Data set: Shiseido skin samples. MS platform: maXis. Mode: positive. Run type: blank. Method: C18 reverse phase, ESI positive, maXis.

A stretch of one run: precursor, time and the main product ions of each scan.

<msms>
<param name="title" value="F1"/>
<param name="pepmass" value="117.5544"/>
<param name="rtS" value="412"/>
<mz_array>98.016 99.042 103.111</mz_array>
<intensity_array>67 100 61</intensity_array>
</msms>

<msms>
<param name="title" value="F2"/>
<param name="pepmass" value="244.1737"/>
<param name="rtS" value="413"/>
<mz_array>131.935 149.129 170.094 173.112 182.085 186.109 186.181 187.030 191.180 198.127 204.019 212.136 216.969 221.118 221.148 228.230</mz_array>
<intensity_array>70 28 95 70 80 89 36 100 67 94 54 43 40 31 60 57</intensity_array>
</msms>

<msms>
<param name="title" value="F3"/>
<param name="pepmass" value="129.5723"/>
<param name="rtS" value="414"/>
<mz_array>80.027 109.057</mz_array>
<intensity_array>100 75</intensity_array>
</msms>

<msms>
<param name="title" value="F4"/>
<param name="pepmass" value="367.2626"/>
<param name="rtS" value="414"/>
<mz_array>151.983 206.865 239.113 264.118 281.244 290.991 320.886 365.296 367.261</mz_array>
<intensity_array>16 3 28 19 13 3 12 13 100</intensity_array>
</msms>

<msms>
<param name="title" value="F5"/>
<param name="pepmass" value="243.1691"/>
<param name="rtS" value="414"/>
<mz_array>177.074 179.018 180.986 203.030</mz_array>
<intensity_array>100 42 69 73</intensity_array>
</msms>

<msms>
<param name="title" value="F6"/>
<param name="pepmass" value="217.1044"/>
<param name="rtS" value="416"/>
<mz_array>84.958 134.971 135.023 174.016 176.059 193.056 217.106</mz_array>
<intensity_array>25 17 12 14 13 18 100</intensity_array>
</msms>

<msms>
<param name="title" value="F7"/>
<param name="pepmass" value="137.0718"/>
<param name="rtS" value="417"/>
<mz_array>97.016 105.038 129.991 133.017</mz_array>
<intensity_array>10 51 5 100</intensity_array>
</msms>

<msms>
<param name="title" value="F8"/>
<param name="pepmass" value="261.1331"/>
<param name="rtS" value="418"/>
<mz_array>115.074 117.071 161.012 176.980 179.024 183.030 194.995 199.998 202.015 216.969 222.937 261.132</mz_array>
<intensity_array>11 7 10 6 21 7 7 7 14 6 12 100</intensity_array>
</msms>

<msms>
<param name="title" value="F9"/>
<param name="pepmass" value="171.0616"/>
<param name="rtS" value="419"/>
<mz_array>74.923 101.071 147.967 151.942 153.047 171.059</mz_array>
<intensity_array>24 35 18 16 28 100</intensity_array>
</msms>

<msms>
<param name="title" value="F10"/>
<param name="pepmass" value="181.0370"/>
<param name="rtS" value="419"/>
<mz_array>93.068 100.993 133.030 139.055 161.926 161.966 163.031 181.041</mz_array>
<intensity_array>26 15 11 38 5 16 22 100</intensity_array>
</msms>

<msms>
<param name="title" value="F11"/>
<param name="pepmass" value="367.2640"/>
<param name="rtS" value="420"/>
<mz_array>109.107 129.049 143.975 190.004 219.153 297.968 321.123 327.936</mz_array>
<intensity_array>100 21 75 82 18 18 49 18</intensity_array>
</msms>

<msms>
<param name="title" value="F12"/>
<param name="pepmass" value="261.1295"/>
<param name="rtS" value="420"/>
<mz_array>84.958 88.933 118.940 143.000 177.962 178.993 185.977 194.995 198.964 202.052 207.009 232.932 250.870 261.129</mz_array>
<intensity_array>9 14 13 15 5 4 7 8 8 8 5 13 8 100</intensity_array>
</msms>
